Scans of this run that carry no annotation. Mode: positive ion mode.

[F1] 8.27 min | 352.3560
| Peak m/z | Relative |
| :--- | :--- |
| 88.109 | 109 |
| 97.103 | 67 |
| 124.113 | 79 |
| 127.113 | 92 |
| 156.127 | 62 |
| 184.158 | 114 |
| 196.208 | 60 |
| 211.140 | 55 |
| 268.263 | 82 |
| 293.227 | 51 |
| 298.155 | 54 |
| 310.331 | 54 |
| 350.152 | 62 |
| 352.354 | 999 |

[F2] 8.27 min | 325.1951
| Peak m/z | Relative |
| :--- | :--- |
| 144.085 | 144 |
| 153.929 | 39 |
| 228.139 | 80 |
| 270.922 | 110 |
| 284.305 | 77 |
| 289.154 | 47 |
| 309.187 | 45 |
| 322.205 | 52 |
| 323.195 | 54 |
| 323.290 | 142 |
| 325.196 | 999 |

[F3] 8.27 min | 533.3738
| Peak m/z | Relative |
| :--- | :--- |
| 113.081 | 503 |
| 129.078 | 526 |
| 151.076 | 495 |
| 181.058 | 526 |
| 209.186 | 435 |
| 227.163 | 495 |
| 241.108 | 458 |
| 245.205 | 451 |
| 270.236 | 443 |
| 274.151 | 548 |
| 282.284 | 616 |
| 293.236 | 435 |
| 322.179 | 451 |
| 531.385 | 999 |

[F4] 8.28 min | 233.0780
| Peak m/z | Relative |
| :--- | :--- |
| 187.112 | 54 |
| 190.102 | 31 |
| 231.142 | 53 |
| 233.080 | 999 |

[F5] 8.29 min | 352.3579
| Peak m/z | Relative |
| :--- | :--- |
| 88.106 | 62 |
| 95.090 | 144 |
| 141.170 | 99 |
| 224.208 | 95 |
| 254.213 | 93 |
| 258.247 | 95 |
| 269.286 | 107 |
| 279.203 | 80 |
| 290.186 | 92 |
| 296.259 | 50 |
| 310.269 | 73 |
| 331.323 | 74 |
| 335.324 | 59 |
| 352.360 | 999 |

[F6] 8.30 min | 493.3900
| Peak m/z | Relative |
| :--- | :--- |
| 127.083 | 677 |
| 167.112 | 443 |
| 179.153 | 556 |
| 197.154 | 419 |
| 199.133 | 467 |
| 207.107 | 443 |
| 213.141 | 419 |
| 215.148 | 532 |
| 242.184 | 435 |
| 242.211 | 491 |
| 303.233 | 580 |
| 362.296 | 459 |
| 373.358 | 443 |
| 491.348 | 999 |

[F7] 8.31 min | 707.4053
| Peak m/z | Relative |
| :--- | :--- |
| 102.053 | 181 |
| 117.091 | 542 |
| 157.124 | 469 |
| 175.136 | 947 |
| 213.113 | 185 |
| 233.171 | 568 |
| 234.170 | 290 |
| 262.195 | 190 |
| 309.210 | 226 |
| 365.141 | 421 |
| 483.335 | 380 |
| 676.508 | 185 |
| 705.464 | 433 |
| 707.410 | 999 |

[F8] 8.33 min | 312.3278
| Peak m/z | Relative |
| :--- | :--- |
| 135.117 | 89 |
| 149.056 | 110 |
| 156.127 | 70 |
| 181.156 | 73 |
| 255.775 | 30 |
| 270.281 | 80 |
| 293.212 | 54 |
| 294.210 | 56 |
| 295.201 | 93 |
| 309.283 | 67 |
| 310.284 | 56 |
| 312.329 | 999 |

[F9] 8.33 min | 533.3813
| Peak m/z | Relative |
| :--- | :--- |
| 99.080 | 442 |
| 169.107 | 426 |
| 195.109 | 688 |
| 198.984 | 549 |
| 215.135 | 434 |
| 229.142 | 532 |
| 253.177 | 467 |
| 307.250 | 622 |
| 321.240 | 639 |
| 322.279 | 565 |
| 404.296 | 508 |
| 515.402 | 508 |
| 531.299 | 639 |
| 531.396 | 999 |

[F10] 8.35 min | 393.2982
| Peak m/z | Relative |
| :--- | :--- |
| 93.046 | 55 |
| 95.076 | 72 |
| 113.132 | 97 |
| 114.140 | 57 |
| 133.104 | 67 |
| 138.122 | 48 |
| 149.024 | 999 |
| 150.029 | 64 |
| 151.014 | 64 |
| 167.036 | 419 |
| 168.035 | 115 |
| 175.157 | 49 |
| 281.170 | 48 |
| 393.293 | 849 |

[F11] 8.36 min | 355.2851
| Peak m/z | Relative |
| :--- | :--- |
| 97.099 | 121 |
| 111.116 | 138 |
| 167.132 | 39 |
| 222.051 | 35 |
| 245.190 | 26 |
| 280.227 | 82 |
| 281.255 | 246 |
| 300.112 | 95 |
| 312.306 | 134 |
| 335.287 | 73 |
| 339.356 | 134 |
| 353.336 | 88 |
| 355.284 | 999 |

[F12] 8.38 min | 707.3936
| Peak m/z | Relative |
| :--- | :--- |
| 117.092 | 104 |
| 151.127 | 50 |
| 175.133 | 47 |
| 365.133 | 135 |
| 366.147 | 57 |
| 579.243 | 52 |
| 613.353 | 58 |
| 651.321 | 95 |
| 652.349 | 60 |
| 653.354 | 95 |
| 705.399 | 73 |
| 705.458 | 163 |
| 705.513 | 74 |
| 707.398 | 999 |

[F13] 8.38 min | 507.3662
| Peak m/z | Relative |
| :--- | :--- |
| 208.102 | 490 |
| 215.128 | 363 |
| 229.140 | 420 |
| 245.237 | 337 |
| 253.142 | 541 |
| 272.168 | 458 |
| 331.218 | 337 |
| 337.269 | 598 |
| 418.346 | 344 |
| 491.316 | 478 |
| 491.369 | 395 |
| 504.398 | 439 |
| 505.321 | 414 |
| 505.387 | 999 |

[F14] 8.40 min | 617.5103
| Peak m/z | Relative |
| :--- | :--- |
| 135.106 | 63 |
| 159.116 | 58 |
| 242.145 | 47 |
| 245.163 | 47 |
| 275.248 | 53 |
| 319.228 | 102 |
| 320.237 | 61 |
| 335.189 | 65 |
| 336.205 | 52 |
| 599.504 | 54 |
| 615.431 | 102 |
| 615.475 | 167 |
| 615.533 | 63 |
| 617.515 | 999 |

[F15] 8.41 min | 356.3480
| Peak m/z | Relative |
| :--- | :--- |
| 114.093 | 234 |
| 161.152 | 159 |
| 225.145 | 216 |
| 263.225 | 213 |
| 280.226 | 124 |
| 282.314 | 213 |
| 303.269 | 131 |
| 354.081 | 124 |
| 356.346 | 999 |

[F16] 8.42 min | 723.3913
| Peak m/z | Relative |
| :--- | :--- |
| 255.002 | 36 |
| 365.162 | 51 |
| 407.060 | 32 |
| 408.315 | 36 |
| 421.225 | 40 |
| 481.140 | 50 |
| 533.390 | 34 |
| 555.211 | 93 |
| 611.269 | 77 |
| 667.326 | 76 |
| 668.330 | 60 |
| 721.422 | 60 |
| 721.480 | 109 |
| 723.391 | 999 |

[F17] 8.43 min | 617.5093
| Peak m/z | Relative |
| :--- | :--- |
| 95.078 | 59 |
| 177.166 | 76 |
| 319.222 | 119 |
| 335.189 | 91 |
| 335.224 | 83 |
| 339.253 | 93 |
| 350.169 | 66 |
| 411.310 | 64 |
| 413.382 | 72 |
| 600.487 | 81 |
| 614.444 | 73 |
| 615.461 | 190 |
| 615.488 | 174 |
| 617.510 | 999 |

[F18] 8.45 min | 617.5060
| Peak m/z | Relative |
| :--- | :--- |
| 173.129 | 207 |
| 259.198 | 272 |
| 279.225 | 218 |
| 285.259 | 177 |
| 287.216 | 204 |
| 319.229 | 372 |
| 335.226 | 356 |
| 341.278 | 186 |
| 399.340 | 188 |
| 477.390 | 216 |
| 505.422 | 415 |
| 599.507 | 213 |
| 615.398 | 220 |
| 615.453 | 999 |

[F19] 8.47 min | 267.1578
| Peak m/z | Relative |
| :--- | :--- |
| 193.123 | 126 |
| 267.158 | 999 |

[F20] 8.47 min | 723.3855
| Peak m/z | Relative |
| :--- | :--- |
| 196.144 | 694 |
| 465.216 | 664 |
| 467.311 | 712 |
| 521.273 | 475 |
| 533.388 | 487 |
| 537.200 | 828 |
| 555.207 | 664 |
| 611.212 | 560 |
| 611.265 | 493 |
| 611.314 | 578 |
| 667.332 | 999 |
| 668.296 | 505 |
| 720.476 | 573 |
| 721.484 | 542 |

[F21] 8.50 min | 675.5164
| Peak m/z | Relative |
| :--- | :--- |
| 240.196 | 75 |
| 276.206 | 88 |
| 319.220 | 90 |
| 326.079 | 77 |
| 337.091 | 119 |
| 365.138 | 330 |
| 367.257 | 103 |
| 397.236 | 93 |
| 434.255 | 80 |
| 505.358 | 149 |
| 672.461 | 108 |
| 673.399 | 287 |
| 673.490 | 999 |
| 675.522 | 346 |

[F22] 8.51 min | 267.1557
| Peak m/z | Relative |
| :--- | :--- |
| 96.085 | 82 |
| 209.081 | 67 |
| 247.167 | 99 |
| 251.198 | 55 |
| 267.156 | 999 |

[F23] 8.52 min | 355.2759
| Peak m/z | Relative |
| :--- | :--- |
| 163.107 | 83 |
| 171.064 | 81 |
| 175.105 | 113 |
| 297.115 | 91 |
| 303.226 | 87 |
| 337.258 | 79 |
| 338.327 | 91 |
| 353.255 | 71 |
| 353.366 | 71 |
| 355.280 | 999 |

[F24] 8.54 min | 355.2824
| Peak m/z | Relative |
| :--- | :--- |
| 125.131 | 186 |
| 149.141 | 197 |
| 175.143 | 172 |
| 224.181 | 160 |
| 262.240 | 138 |
| 294.206 | 113 |
| 353.256 | 76 |
| 355.287 | 999 |

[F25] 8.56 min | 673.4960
| Peak m/z | Relative |
| :--- | :--- |
| 190.114 | 47 |
| 205.110 | 47 |
| 243.119 | 62 |
| 270.225 | 59 |
| 303.229 | 217 |
| 304.235 | 45 |
| 319.226 | 88 |
| 375.162 | 51 |
| 375.232 | 55 |
| 377.269 | 61 |
| 378.259 | 46 |
| 393.218 | 79 |
| 671.487 | 232 |
| 673.500 | 999 |

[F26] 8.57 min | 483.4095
| Peak m/z | Relative |
| :--- | :--- |
| 97.063 | 275 |
| 113.092 | 225 |
| 137.100 | 234 |
| 173.113 | 209 |
| 201.148 | 999 |
| 202.157 | 196 |
| 227.173 | 269 |
| 281.204 | 225 |
| 307.305 | 215 |
| 323.288 | 825 |
| 337.280 | 256 |
| 465.370 | 351 |
| 481.337 | 357 |
| 481.421 | 177 |

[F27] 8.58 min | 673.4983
| Peak m/z | Relative |
| :--- | :--- |
| 119.088 | 68 |
| 229.153 | 143 |
| 263.236 | 65 |
| 303.107 | 63 |
| 303.232 | 540 |
| 304.236 | 158 |
| 319.188 | 61 |
| 319.230 | 244 |
| 336.225 | 61 |
| 374.252 | 99 |
| 383.350 | 62 |
| 671.376 | 63 |
| 671.495 | 340 |
| 673.499 | 999 |

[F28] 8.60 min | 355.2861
| Peak m/z | Relative |
| :--- | :--- |
| 182.103 | 95 |
| 200.861 | 110 |
| 226.184 | 145 |
| 249.221 | 165 |
| 281.259 | 122 |
| 310.303 | 117 |
| 353.275 | 95 |
| 355.282 | 999 |

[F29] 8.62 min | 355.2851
| Peak m/z | Relative |
| :--- | :--- |
| 153.151 | 117 |
| 167.111 | 93 |
| 180.835 | 38 |
| 212.189 | 117 |
| 253.142 | 203 |
| 256.179 | 155 |
| 283.243 | 134 |
| 336.252 | 182 |
| 355.283 | 999 |

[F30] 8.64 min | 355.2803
| Peak m/z | Relative |
| :--- | :--- |
| 101.119 | 91 |
| 128.109 | 110 |
| 226.173 | 76 |
| 267.254 | 103 |
| 277.218 | 124 |
| 289.150 | 139 |
| 338.343 | 110 |
| 353.196 | 105 |
| 353.246 | 98 |
| 353.267 | 96 |
| 355.282 | 999 |

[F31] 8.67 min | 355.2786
| Peak m/z | Relative |
| :--- | :--- |
| 111.118 | 127 |
| 173.090 | 63 |
| 177.119 | 92 |
| 191.177 | 112 |
| 263.271 | 61 |
| 284.301 | 25 |
| 321.305 | 53 |
| 335.305 | 82 |
| 353.201 | 86 |
| 353.325 | 102 |
| 355.278 | 999 |

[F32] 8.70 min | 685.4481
| Peak m/z | Relative |
| :--- | :--- |
| 101.060 | 582 |
| 135.105 | 582 |
| 189.169 | 543 |
| 227.095 | 563 |
| 281.240 | 825 |
| 369.281 | 999 |
| 382.229 | 737 |
| 395.192 | 689 |
| 396.311 | 825 |
| 401.271 | 611 |
| 646.469 | 602 |
| 651.462 | 572 |
| 682.499 | 747 |
| 683.526 | 592 |

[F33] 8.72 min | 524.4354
| Peak m/z | Relative |
| :--- | :--- |
| 109.104 | 414 |
| 125.105 | 380 |
| 128.107 | 767 |
| 155.105 | 528 |
| 169.123 | 999 |
| 173.114 | 559 |
| 187.136 | 616 |
| 210.180 | 881 |
| 224.206 | 646 |
| 228.197 | 763 |
| 242.209 | 456 |
| 260.217 | 380 |
| 522.400 | 372 |
| 524.437 | 954 |

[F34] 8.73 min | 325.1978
| Peak m/z | Relative |
| :--- | :--- |
| 137.001 | 47 |
| 138.129 | 51 |
| 166.089 | 51 |
| 175.144 | 62 |
| 209.163 | 53 |
| 224.252 | 57 |
| 232.156 | 53 |
| 243.151 | 47 |
| 291.160 | 44 |
| 303.077 | 51 |
| 307.318 | 71 |
| 323.188 | 128 |
| 323.234 | 53 |
| 325.199 | 999 |

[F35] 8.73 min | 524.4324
| Peak m/z | Relative |
| :--- | :--- |
| 111.078 | 293 |
| 125.095 | 221 |
| 141.071 | 280 |
| 169.120 | 282 |
| 210.188 | 277 |
| 224.204 | 999 |
| 228.176 | 348 |
| 242.209 | 672 |
| 243.219 | 240 |
| 260.213 | 477 |
| 261.227 | 253 |
| 298.253 | 277 |
| 310.257 | 235 |
| 506.457 | 356 |

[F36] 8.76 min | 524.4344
| Peak m/z | Relative |
| :--- | :--- |
| 111.077 | 328 |
| 128.106 | 719 |
| 137.101 | 355 |
| 155.106 | 579 |
| 156.110 | 540 |
| 169.126 | 492 |
| 224.203 | 668 |
| 228.196 | 934 |
| 242.209 | 999 |
| 260.229 | 865 |
| 297.238 | 447 |
| 366.355 | 337 |
| 506.453 | 701 |
| 522.415 | 379 |

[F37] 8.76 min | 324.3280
| Peak m/z | Relative |
| :--- | :--- |
| 98.092 | 83 |
| 141.092 | 67 |
| 193.060 | 58 |
| 223.207 | 54 |
| 224.222 | 65 |
| 226.244 | 61 |
| 261.226 | 47 |
| 270.129 | 69 |
| 284.286 | 83 |
| 306.211 | 67 |
| 306.319 | 127 |
| 324.326 | 999 |

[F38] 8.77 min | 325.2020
| Peak m/z | Relative |
| :--- | :--- |
| 133.081 | 47 |
| 167.128 | 94 |
| 175.223 | 27 |
| 186.956 | 89 |
| 207.160 | 110 |
| 223.152 | 82 |
| 296.324 | 74 |
| 307.326 | 115 |
| 308.122 | 25 |
| 323.199 | 79 |
| 323.244 | 95 |
| 323.308 | 57 |
| 325.198 | 999 |

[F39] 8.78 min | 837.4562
| Peak m/z | Relative |
| :--- | :--- |
| 175.127 | 74 |
| 244.152 | 60 |
| 291.217 | 60 |
| 509.379 | 56 |
| 535.291 | 56 |
| 635.352 | 68 |
| 669.240 | 59 |
| 725.325 | 83 |
| 781.396 | 115 |
| 834.554 | 57 |
| 835.486 | 249 |
| 835.542 | 144 |
| 835.601 | 126 |
| 837.459 | 999 |

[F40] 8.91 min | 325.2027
| Peak m/z | Relative |
| :--- | :--- |
| 155.011 | 18 |
| 156.857 | 19 |
| 198.124 | 43 |
| 265.175 | 50 |
| 291.187 | 40 |
| 304.238 | 15 |
| 305.241 | 42 |
| 306.276 | 49 |
| 307.269 | 46 |
| 312.730 | 21 |
| 323.202 | 39 |
| 325.199 | 999 |

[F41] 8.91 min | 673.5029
| Peak m/z | Relative |
| :--- | :--- |
| 84.055 | 68 |
| 178.131 | 71 |
| 207.101 | 70 |
| 281.168 | 86 |
| 285.095 | 68 |
| 360.270 | 78 |
| 366.272 | 85 |
| 377.215 | 95 |
| 389.221 | 83 |
| 480.258 | 65 |
| 545.390 | 82 |
| 671.371 | 69 |
| 671.468 | 121 |
| 673.498 | 999 |

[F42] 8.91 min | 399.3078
| Peak m/z | Relative |
| :--- | :--- |
| 101.096 | 67 |
| 158.117 | 42 |
| 161.133 | 130 |
| 175.142 | 182 |
| 227.177 | 175 |
| 309.297 | 112 |
| 337.109 | 119 |
| 338.325 | 165 |
| 341.298 | 228 |
| 367.339 | 168 |
| 383.259 | 210 |
| 397.290 | 74 |
| 399.310 | 999 |

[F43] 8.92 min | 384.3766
| Peak m/z | Relative |
| :--- | :--- |
| 135.083 | 429 |
| 138.134 | 359 |
| 212.185 | 455 |
| 239.244 | 675 |
| 253.235 | 280 |
| 324.331 | 455 |
| 341.381 | 385 |
| 343.189 | 675 |
| 352.325 | 342 |
| 358.053 | 342 |
| 364.290 | 385 |
| 366.372 | 999 |
| 382.297 | 394 |
| 382.336 | 587 |

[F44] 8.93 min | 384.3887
| Peak m/z | Relative |
| :--- | :--- |
| 97.103 | 124 |
| 130.119 | 39 |
| 141.106 | 61 |
| 148.062 | 60 |
| 149.127 | 67 |
| 213.124 | 39 |
| 217.048 | 76 |
| 225.207 | 65 |
| 248.246 | 64 |
| 310.345 | 67 |
| 341.363 | 43 |
| 366.308 | 55 |
| 366.395 | 38 |
| 384.385 | 999 |

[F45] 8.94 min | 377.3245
| Peak m/z | Relative |
| :--- | :--- |
| 97.101 | 746 |
| 133.082 | 613 |
| 149.062 | 653 |
| 151.101 | 772 |
| 159.123 | 706 |
| 163.152 | 693 |
| 167.143 | 999 |
| 251.147 | 653 |
| 251.174 | 986 |
| 253.199 | 719 |
| 293.238 | 866 |
| 298.241 | 626 |
| 333.209 | 653 |
| 375.294 | 866 |

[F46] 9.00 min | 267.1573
| Peak m/z | Relative |
| :--- | :--- |
| 135.112 | 697 |
| 149.097 | 757 |
| 174.145 | 424 |
| 209.113 | 908 |
| 233.188 | 484 |
| 249.106 | 697 |
| 250.201 | 999 |
| 265.143 | 681 |

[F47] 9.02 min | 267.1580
| Peak m/z | Relative |
| :--- | :--- |
| 95.085 | 999 |
| 123.120 | 890 |
| 151.108 | 796 |
| 201.121 | 937 |
| 210.127 | 625 |
| 249.153 | 952 |
| 250.219 | 984 |
| 265.143 | 796 |

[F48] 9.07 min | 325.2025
| Peak m/z | Relative |
| :--- | :--- |
| 125.072 | 194 |
| 136.997 | 287 |
| 182.124 | 113 |
| 192.883 | 158 |
| 212.085 | 144 |
| 213.083 | 93 |
| 236.209 | 98 |
| 249.162 | 169 |
| 261.188 | 160 |
| 267.132 | 144 |
| 279.242 | 110 |
| 323.191 | 70 |
| 325.201 | 999 |

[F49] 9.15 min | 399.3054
| Peak m/z | Relative |
| :--- | :--- |
| 161.114 | 157 |
| 169.044 | 205 |
| 224.209 | 124 |
| 235.216 | 209 |
| 252.205 | 55 |
| 254.260 | 168 |
| 266.254 | 128 |
| 268.196 | 183 |
| 288.267 | 132 |
| 366.349 | 183 |
| 382.362 | 121 |
| 399.307 | 999 |

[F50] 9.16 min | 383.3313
| Peak m/z | Relative |
| :--- | :--- |
| 93.069 | 107 |
| 108.907 | 34 |
| 147.086 | 97 |
| 161.098 | 130 |
| 191.186 | 132 |
| 212.210 | 84 |
| 247.247 | 275 |
| 261.125 | 112 |
| 325.281 | 76 |
| 345.184 | 111 |
| 365.311 | 74 |
| 381.021 | 72 |
| 381.318 | 111 |
| 383.329 | 999 |

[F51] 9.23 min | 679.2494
| Peak m/z | Relative |
| :--- | :--- |
| 97.106 | 49 |
| 195.132 | 49 |
| 210.196 | 53 |
| 223.172 | 50 |
| 337.111 | 424 |
| 338.116 | 61 |
| 365.072 | 62 |
| 365.136 | 999 |
| 366.140 | 205 |
| 435.241 | 48 |
| 494.314 | 50 |
| 504.349 | 56 |
| 676.517 | 85 |
| 677.505 | 115 |

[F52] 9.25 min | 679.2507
| Peak m/z | Relative |
| :--- | :--- |
| 98.065 | 67 |
| 173.114 | 74 |
| 213.073 | 97 |
| 263.210 | 78 |
| 337.107 | 630 |
| 338.097 | 118 |
| 365.138 | 999 |
| 366.145 | 212 |
| 399.232 | 89 |
| 423.251 | 86 |
| 676.515 | 165 |
| 677.430 | 69 |
| 677.494 | 95 |
| 677.525 | 111 |

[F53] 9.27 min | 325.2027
| Peak m/z | Relative |
| :--- | :--- |
| 143.101 | 91 |
| 181.152 | 29 |
| 193.061 | 66 |
| 269.140 | 48 |
| 288.112 | 35 |
| 290.219 | 62 |
| 309.218 | 86 |
| 309.255 | 60 |
| 323.203 | 119 |
| 325.201 | 999 |

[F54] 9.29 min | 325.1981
| Peak m/z | Relative |
| :--- | :--- |
| 151.151 | 868 |
| 154.080 | 918 |
| 198.061 | 672 |
| 213.003 | 868 |
| 233.161 | 606 |
| 284.194 | 999 |
| 309.238 | 852 |
| 323.177 | 803 |

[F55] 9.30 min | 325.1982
| Peak m/z | Relative |
| :--- | :--- |
| 136.999 | 130 |
| 154.992 | 140 |
| 164.126 | 82 |
| 269.129 | 245 |
| 285.276 | 40 |
| 305.218 | 87 |
| 307.191 | 115 |
| 323.120 | 80 |
| 323.178 | 187 |
| 325.200 | 999 |

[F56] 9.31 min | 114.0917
| Peak m/z | Relative |
| :--- | :--- |
| 114.034 | 302 |
| 114.069 | 270 |
| 114.091 | 999 |
| 114.149 | 72 |

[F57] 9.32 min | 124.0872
| Peak m/z | Relative |
| :--- | :--- |
| 123.094 | 46 |
| 124.042 | 120 |
| 124.087 | 999 |

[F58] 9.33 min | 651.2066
| Peak m/z | Relative |
| :--- | :--- |
| 95.087 | 55 |
| 163.090 | 66 |
| 254.208 | 55 |
| 257.155 | 60 |
| 337.105 | 999 |
| 338.108 | 170 |
| 349.213 | 58 |
| 382.165 | 74 |
| 533.289 | 81 |
| 533.360 | 125 |
| 533.395 | 92 |
| 648.499 | 72 |
| 649.426 | 70 |
| 649.506 | 551 |

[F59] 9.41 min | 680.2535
| Peak m/z | Relative |
| :--- | :--- |
| 156.068 | 90 |
| 282.197 | 90 |
| 285.179 | 109 |
| 337.110 | 714 |
| 338.091 | 126 |
| 365.134 | 999 |
| 366.114 | 323 |
| 367.100 | 98 |
| 367.145 | 140 |
| 479.373 | 84 |
| 480.325 | 97 |
| 507.399 | 79 |
| 659.479 | 82 |
| 677.532 | 163 |

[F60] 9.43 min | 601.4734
| Peak m/z | Relative |
| :--- | :--- |
| 115.052 | 323 |
| 120.087 | 348 |
| 135.116 | 313 |
| 208.203 | 235 |
| 313.194 | 367 |
| 319.184 | 475 |
| 319.215 | 661 |
| 351.230 | 284 |
| 365.138 | 999 |
| 366.129 | 260 |
| 403.330 | 348 |
| 447.265 | 313 |
| 581.477 | 284 |
| 599.481 | 367 |

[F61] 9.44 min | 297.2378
| Peak m/z | Relative |
| :--- | :--- |
| 95.085 | 193 |
| 107.083 | 173 |
| 109.105 | 176 |
| 125.118 | 135 |
| 135.117 | 190 |
| 160.099 | 132 |
| 163.113 | 142 |
| 167.132 | 207 |
| 169.126 | 327 |
| 181.154 | 147 |
| 183.137 | 999 |
| 254.226 | 140 |
| 279.183 | 169 |
| 279.232 | 465 |

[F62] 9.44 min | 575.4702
| Peak m/z | Relative |
| :--- | :--- |
| 135.115 | 79 |
| 157.084 | 54 |
| 189.089 | 78 |
| 217.118 | 59 |
| 263.184 | 52 |
| 265.239 | 65 |
| 290.278 | 61 |
| 292.219 | 98 |
| 314.280 | 62 |
| 319.224 | 206 |
| 337.107 | 69 |
| 365.142 | 60 |
| 366.136 | 57 |
| 575.465 | 999 |

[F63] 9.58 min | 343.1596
| Peak m/z | Relative |
| :--- | :--- |
| 104.998 | 107 |
| 163.025 | 115 |
| 163.053 | 253 |
| 163.079 | 999 |
| 164.082 | 315 |
| 241.120 | 166 |
| 267.191 | 79 |
| 284.332 | 45 |
| 341.125 | 121 |

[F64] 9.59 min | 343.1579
| Peak m/z | Relative |
| :--- | :--- |
| 106.036 | 128 |
| 140.932 | 97 |
| 163.074 | 999 |
| 163.114 | 138 |
| 164.075 | 149 |
| 187.791 | 49 |
| 207.065 | 143 |
| 255.133 | 113 |
| 289.179 | 105 |
| 309.192 | 164 |
| 341.179 | 143 |
| 341.237 | 110 |

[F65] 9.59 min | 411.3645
| Peak m/z | Relative |
| :--- | :--- |
| 97.070 | 89 |
| 97.100 | 99 |
| 130.053 | 78 |
| 161.104 | 84 |
| 168.147 | 81 |
| 177.128 | 62 |
| 205.207 | 115 |
| 239.197 | 43 |
| 263.213 | 67 |
| 275.278 | 89 |
| 296.355 | 72 |
| 365.315 | 57 |
| 405.166 | 46 |
| 411.368 | 999 |

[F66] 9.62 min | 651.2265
| Peak m/z | Relative |
| :--- | :--- |
| 152.992 | 49 |
| 153.097 | 47 |
| 154.131 | 49 |
| 155.108 | 40 |
| 195.133 | 52 |
| 221.089 | 63 |
| 236.247 | 41 |
| 281.242 | 62 |
| 337.034 | 165 |
| 337.106 | 999 |
| 338.106 | 197 |
| 339.288 | 48 |
| 353.271 | 53 |
| 647.529 | 44 |

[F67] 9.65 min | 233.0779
| Peak m/z | Relative |
| :--- | :--- |
| 192.902 | 90 |
| 233.081 | 999 |

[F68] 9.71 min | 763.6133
| Peak m/z | Relative |
| :--- | :--- |
| 189.116 | 110 |
| 227.129 | 999 |
| 228.135 | 162 |
| 263.240 | 297 |
| 277.209 | 113 |
| 483.298 | 176 |
| 483.367 | 763 |
| 484.369 | 210 |
| 507.364 | 739 |
| 508.373 | 239 |
| 575.471 | 275 |
| 575.500 | 307 |
| 745.599 | 328 |
| 746.588 | 182 |

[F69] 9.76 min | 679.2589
| Peak m/z | Relative |
| :--- | :--- |
| 223.137 | 50 |
| 319.229 | 51 |
| 337.110 | 429 |
| 338.119 | 103 |
| 365.135 | 999 |
| 366.141 | 270 |
| 367.138 | 55 |
| 422.060 | 32 |
| 423.356 | 33 |
| 450.329 | 34 |
| 495.270 | 32 |
| 677.536 | 58 |

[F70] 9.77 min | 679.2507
| Peak m/z | Relative |
| :--- | :--- |
| 337.018 | 33 |
| 337.050 | 69 |
| 337.103 | 433 |
| 338.110 | 92 |
| 365.137 | 999 |
| 366.143 | 215 |
| 367.132 | 42 |
| 677.524 | 53 |

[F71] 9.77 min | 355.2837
| Peak m/z | Relative |
| :--- | :--- |
| 96.090 | 159 |
| 173.118 | 117 |
| 295.274 | 54 |
| 297.241 | 117 |
| 321.239 | 141 |
| 353.199 | 197 |
| 353.351 | 147 |
| 355.280 | 999 |

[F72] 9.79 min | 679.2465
| Peak m/z | Relative |
| :--- | :--- |
| 336.973 | 38 |
| 337.054 | 32 |
| 337.105 | 545 |
| 338.112 | 63 |
| 365.078 | 136 |
| 365.136 | 999 |
| 366.090 | 58 |
| 366.141 | 118 |
| 562.358 | 34 |
| 663.607 | 34 |
| 677.507 | 74 |

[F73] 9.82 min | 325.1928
| Peak m/z | Relative |
| :--- | :--- |
| 141.124 | 104 |
| 167.217 | 109 |
| 211.078 | 50 |
| 261.885 | 128 |
| 269.131 | 77 |
| 278.024 | 170 |
| 291.170 | 181 |
| 300.049 | 96 |
| 307.257 | 162 |
| 323.154 | 120 |
| 323.186 | 255 |
| 323.221 | 112 |
| 323.301 | 135 |
| 325.189 | 999 |

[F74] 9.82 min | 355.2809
| Peak m/z | Relative |
| :--- | :--- |
| 282.193 | 160 |
| 355.280 | 999 |

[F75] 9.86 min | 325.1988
| Peak m/z | Relative |
| :--- | :--- |
| 158.964 | 79 |
| 227.166 | 62 |
| 267.158 | 73 |
| 323.185 | 37 |
| 325.202 | 999 |

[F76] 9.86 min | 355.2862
| Peak m/z | Relative |
| :--- | :--- |
| 222.015 | 999 |
| 300.035 | 554 |
| 336.284 | 891 |
| 353.232 | 476 |
| 353.279 | 984 |

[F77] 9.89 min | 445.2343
| Peak m/z | Relative |
| :--- | :--- |
| 101.073 | 153 |
| 159.006 | 95 |
| 179.067 | 84 |
| 233.081 | 126 |
| 236.238 | 95 |
| 241.045 | 90 |
| 267.155 | 86 |
| 297.261 | 91 |
| 312.994 | 88 |
| 315.097 | 153 |
| 333.095 | 133 |
| 389.164 | 91 |
| 443.331 | 114 |
| 445.239 | 999 |

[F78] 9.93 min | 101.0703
| Peak m/z | Relative |
| :--- | :--- |
| 101.054 | 144 |
| 101.072 | 999 |

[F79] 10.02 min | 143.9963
| Peak m/z | Relative |
| :--- | :--- |
| 83.925 | 287 |
| 90.950 | 291 |
| 101.928 | 260 |
| 101.946 | 278 |
| 102.958 | 296 |
| 105.034 | 502 |
| 115.967 | 314 |
| 115.992 | 264 |
| 118.005 | 314 |
| 121.960 | 282 |
| 122.018 | 999 |
| 131.952 | 385 |
| 132.980 | 318 |
| 138.979 | 296 |

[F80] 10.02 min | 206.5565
| Peak m/z | Relative |
| :--- | :--- |
| 84.953 | 66 |
| 96.129 | 68 |
| 104.995 | 61 |
| 105.032 | 999 |
| 107.081 | 92 |
| 118.968 | 79 |
| 121.030 | 67 |
| 125.982 | 142 |
| 143.993 | 128 |
| 144.989 | 64 |
| 161.994 | 125 |
| 162.010 | 204 |
| 182.969 | 148 |
| 196.940 | 66 |

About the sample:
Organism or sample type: Homo sapiens
Instrument: maXis
Preparation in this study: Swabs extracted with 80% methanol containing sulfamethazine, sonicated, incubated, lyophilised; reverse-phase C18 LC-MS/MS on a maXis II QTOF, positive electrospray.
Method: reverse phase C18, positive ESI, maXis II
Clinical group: deceased
Extract: 80% methanol
Treatment: decomposition of donor body outdoors
Material: skin swab
Study: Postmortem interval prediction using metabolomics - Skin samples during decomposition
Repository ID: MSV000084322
